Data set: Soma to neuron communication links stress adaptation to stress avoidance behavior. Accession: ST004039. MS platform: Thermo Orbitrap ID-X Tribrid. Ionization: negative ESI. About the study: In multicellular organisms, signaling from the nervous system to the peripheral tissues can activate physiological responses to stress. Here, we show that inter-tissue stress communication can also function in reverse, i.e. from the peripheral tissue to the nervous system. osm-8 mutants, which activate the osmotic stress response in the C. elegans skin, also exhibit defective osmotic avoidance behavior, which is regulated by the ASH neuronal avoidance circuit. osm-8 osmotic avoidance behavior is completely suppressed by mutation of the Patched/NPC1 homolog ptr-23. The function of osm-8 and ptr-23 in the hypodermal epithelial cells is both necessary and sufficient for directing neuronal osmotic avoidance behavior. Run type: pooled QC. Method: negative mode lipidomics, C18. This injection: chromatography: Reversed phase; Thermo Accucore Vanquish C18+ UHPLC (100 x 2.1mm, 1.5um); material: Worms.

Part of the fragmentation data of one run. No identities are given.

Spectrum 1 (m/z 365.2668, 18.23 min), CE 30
100.860 | 12; 101.115 | 13; 241.275 | 13; 283.265 | 100

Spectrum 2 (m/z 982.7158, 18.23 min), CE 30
141.017 | 100; 511.068 | 48

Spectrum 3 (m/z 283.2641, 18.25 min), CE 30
201.025 | 1; 283.264 | 100

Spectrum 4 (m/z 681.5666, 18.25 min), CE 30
223.206 | 9; 249.222 | 6; 336.335 | 5; 352.359 | 5; 353.359 | 5; 378.374 | 18; 379.377 | 20; 395.373 | 4; 573.580 | 4; 589.578 | 7; 591.593 | 11; 620.597 | 9; 621.602 | 100; 622.602 | 7

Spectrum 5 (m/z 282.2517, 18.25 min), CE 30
83.050 | 7; 90.912 | 7; 201.025 | 9; 227.139 | 8; 282.252 | 100

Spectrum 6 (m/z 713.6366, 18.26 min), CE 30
253.217 | 5; 368.361 | 3; 410.397 | 8; 411.401 | 8; 422.400 | 4; 423.404 | 7; 617.607 | 3; 635.605 | 4; 651.614 | 7; 652.618 | 14; 653.622 | 100; 654.626 | 5

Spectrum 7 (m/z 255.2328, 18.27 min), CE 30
173.046 | 1; 255.233 | 100

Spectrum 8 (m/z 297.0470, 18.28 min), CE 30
66.989 | 68; 111.868 | 71; 121.030 | 100; 121.865 | 77; 248.158 | 76; 297.048 | 97

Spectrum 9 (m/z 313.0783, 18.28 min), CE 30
78.978 | 14; 86.165 | 15; 91.022 | 100; 92.021 | 22; 222.377 | 15

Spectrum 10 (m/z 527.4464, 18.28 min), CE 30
68.936 | 8; 227.016 | 9; 507.564 | 10; 527.446 | 100

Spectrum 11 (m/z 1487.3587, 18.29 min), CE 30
456.193 | 97; 1279.063 | 100

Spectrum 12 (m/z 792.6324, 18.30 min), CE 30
141.017 | 100; 650.608 | 4

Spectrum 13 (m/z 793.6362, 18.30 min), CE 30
141.017 | 100; 142.020 | 12; 143.035 | 3; 775.496 | 3

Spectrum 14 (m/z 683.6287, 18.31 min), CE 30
75.961 | 6; 351.366 | 7; 370.438 | 5; 379.380 | 6; 380.378 | 6; 397.372 | 8; 398.373 | 19; 440.413 | 7; 441.411 | 10; 453.413 | 7; 593.597 | 7; 622.605 | 6; 623.607 | 46; 683.638 | 100

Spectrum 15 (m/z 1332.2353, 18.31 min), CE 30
261.619 | 9; 295.914 | 10; 650.608 | 100; 703.067 | 9

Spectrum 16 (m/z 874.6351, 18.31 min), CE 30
117.110 | 8; 141.017 | 100; 265.046 | 6; 801.689 | 19

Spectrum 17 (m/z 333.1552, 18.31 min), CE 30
56.952 | 26; 57.035 | 31; 59.014 | 100; 69.903 | 30; 73.887 | 32; 84.869 | 35; 87.009 | 48; 128.054 | 32; 182.898 | 32

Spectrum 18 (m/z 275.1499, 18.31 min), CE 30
57.073 | 38; 59.014 | 100; 214.195 | 40

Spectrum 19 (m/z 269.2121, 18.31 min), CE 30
84.903 | 17; 269.213 | 100

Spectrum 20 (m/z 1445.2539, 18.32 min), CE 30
163.714 | 100; 263.177 | 91; 711.008 | 93

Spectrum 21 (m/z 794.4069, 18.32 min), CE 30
141.017 | 100; 142.020 | 11; 143.035 | 14; 143.071 | 4; 650.610 | 4; 776.488 | 5

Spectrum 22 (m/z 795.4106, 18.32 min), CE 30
99.046 | 9; 141.016 | 100; 142.021 | 15; 143.035 | 48; 343.252 | 10; 392.268 | 14; 736.488 | 9; 777.498 | 14

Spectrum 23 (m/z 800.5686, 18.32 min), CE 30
148.952 | 65; 196.038 | 4; 267.233 | 8; 281.249 | 31; 295.264 | 100; 295.307 | 5; 296.268 | 6; 325.311 | 35; 339.327 | 8; 522.351 | 3; 536.371 | 3

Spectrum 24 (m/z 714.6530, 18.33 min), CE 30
253.218 | 8; 368.369 | 5; 410.400 | 7; 411.405 | 12; 412.407 | 7; 422.399 | 8; 423.402 | 13; 424.408 | 6; 450.292 | 4; 618.614 | 7; 636.621 | 6; 652.618 | 11; 653.628 | 18; 654.626 | 100

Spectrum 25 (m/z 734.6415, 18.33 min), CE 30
83.025 | 100; 101.908 | 6; 112.985 | 29; 124.887 | 6; 129.115 | 5; 340.158 | 6; 393.204 | 6; 509.890 | 8

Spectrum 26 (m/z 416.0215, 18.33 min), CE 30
52.499 | 11; 59.014 | 100; 65.548 | 10; 141.859 | 11; 162.478 | 11

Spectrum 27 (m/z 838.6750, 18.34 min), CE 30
143.071 | 100; 187.062 | 19; 187.099 | 21; 662.729 | 14; 778.494 | 16

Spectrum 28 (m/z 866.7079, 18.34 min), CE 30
103.434 | 11; 137.650 | 11; 215.092 | 100; 227.842 | 14; 473.428 | 13

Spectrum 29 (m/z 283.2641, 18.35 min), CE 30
201.026 | 1; 283.264 | 100

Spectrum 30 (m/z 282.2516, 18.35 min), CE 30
81.983 | 7; 141.040 | 8; 197.919 | 7; 200.840 | 7; 282.252 | 100

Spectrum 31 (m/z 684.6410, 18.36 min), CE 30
76.072 | 5; 242.221 | 3; 253.218 | 3; 254.221 | 4; 352.369 | 5; 397.374 | 6; 398.371 | 14; 399.375 | 9; 440.408 | 3; 441.415 | 9; 442.419 | 8; 453.411 | 6; 454.418 | 6; 684.642 | 100

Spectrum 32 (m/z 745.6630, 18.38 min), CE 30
100.932 | 13; 113.062 | 14; 117.909 | 12; 152.996 | 14; 303.232 | 14; 635.376 | 12; 683.643 | 13; 684.643 | 20; 685.644 | 100

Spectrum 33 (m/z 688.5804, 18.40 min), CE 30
96.994 | 92; 258.106 | 100; 293.700 | 99; 518.898 | 94

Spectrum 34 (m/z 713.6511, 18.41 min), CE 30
286.851 | 27; 411.410 | 27; 431.268 | 23; 653.625 | 100

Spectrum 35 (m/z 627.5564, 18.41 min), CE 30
86.942 | 95; 221.112 | 100; 258.089 | 83; 441.700 | 89

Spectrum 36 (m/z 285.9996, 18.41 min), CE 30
59.014 | 100; 129.514 | 20; 218.555 | 18

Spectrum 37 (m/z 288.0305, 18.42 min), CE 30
59.014 | 100; 203.973 | 15; 227.973 | 16; 228.981 | 4

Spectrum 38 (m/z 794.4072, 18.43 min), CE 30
97.803 | 100; 179.502 | 94

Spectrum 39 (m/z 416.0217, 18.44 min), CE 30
59.014 | 100; 61.988 | 17; 81.155 | 16; 143.071 | 24; 158.417 | 16

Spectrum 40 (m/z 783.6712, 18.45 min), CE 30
86.440 | 81; 100.934 | 100; 121.140 | 84; 155.234 | 92; 170.298 | 87; 529.686 | 89

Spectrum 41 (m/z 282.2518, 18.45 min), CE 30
53.077 | 7; 130.897 | 6; 188.142 | 7; 231.827 | 7; 239.172 | 8; 282.252 | 100

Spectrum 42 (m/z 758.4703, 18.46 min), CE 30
152.996 | 25; 275.201 | 15; 277.218 | 29; 281.250 | 9; 283.267 | 11; 303.191 | 9; 303.233 | 100; 304.238 | 15; 305.248 | 24

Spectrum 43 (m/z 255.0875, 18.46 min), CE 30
87.008 | 100

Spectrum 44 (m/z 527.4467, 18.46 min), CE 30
59.014 | 14; 61.988 | 12; 121.029 | 18; 290.229 | 12; 527.446 | 100

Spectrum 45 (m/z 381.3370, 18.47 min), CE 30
59.014 | 37; 121.030 | 32; 217.002 | 37; 224.950 | 34; 239.786 | 31; 267.138 | 33; 381.340 | 100

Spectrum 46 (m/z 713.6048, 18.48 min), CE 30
90.057 | 15; 107.075 | 13; 424.617 | 13; 653.627 | 100

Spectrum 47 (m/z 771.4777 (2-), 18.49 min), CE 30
152.996 | 11; 303.233 | 100; 304.236 | 18; 439.224 | 12

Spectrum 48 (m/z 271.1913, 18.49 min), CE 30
59.014 | 52; 86.033 | 39; 87.008 | 60; 113.931 | 50; 150.033 | 46; 229.931 | 63; 271.194 | 100

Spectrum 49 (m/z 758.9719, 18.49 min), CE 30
113.891 | 6; 141.179 | 7; 152.996 | 27; 173.008 | 7; 275.203 | 10; 277.217 | 30; 278.221 | 9; 303.233 | 100; 304.238 | 30; 305.248 | 15; 306.252 | 7; 380.245 | 7; 439.224 | 14

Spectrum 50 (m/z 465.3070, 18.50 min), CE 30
59.014 | 100; 81.768 | 7; 358.646 | 8; 405.288 | 33

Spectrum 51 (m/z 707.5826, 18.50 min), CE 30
147.398 | 82; 153.443 | 100; 161.535 | 86; 311.080 | 97; 464.897 | 95

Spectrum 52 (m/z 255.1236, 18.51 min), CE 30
87.009 | 63; 255.124 | 100

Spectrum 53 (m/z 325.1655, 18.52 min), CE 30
110.052 | 76; 281.212 | 100

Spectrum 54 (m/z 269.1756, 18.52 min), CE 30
143.072 | 53; 269.178 | 100

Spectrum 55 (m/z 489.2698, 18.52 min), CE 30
59.014 | 100; 61.988 | 66; 87.009 | 62; 97.066 | 64; 114.132 | 49; 176.903 | 47; 405.182 | 47

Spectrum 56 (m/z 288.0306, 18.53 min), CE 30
59.014 | 100; 203.973 | 15; 227.973 | 16; 228.980 | 4

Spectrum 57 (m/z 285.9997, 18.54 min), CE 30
59.014 | 100; 213.942 | 20; 269.833 | 20

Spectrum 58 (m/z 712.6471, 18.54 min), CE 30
99.807 | 10; 126.597 | 10; 185.697 | 9; 250.692 | 9; 349.385 | 9; 602.244 | 9; 653.629 | 100

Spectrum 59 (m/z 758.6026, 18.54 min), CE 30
121.030 | 19; 122.033 | 12; 152.997 | 24; 189.166 | 11; 254.983 | 12; 275.201 | 16; 277.218 | 34; 279.234 | 14; 283.265 | 31; 284.268 | 68; 285.272 | 31; 303.234 | 100; 304.240 | 21; 305.250 | 16

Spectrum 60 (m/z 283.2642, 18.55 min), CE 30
283.156 | 1; 283.197 | 1; 283.264 | 100; 283.330 | 1; 283.346 | 1
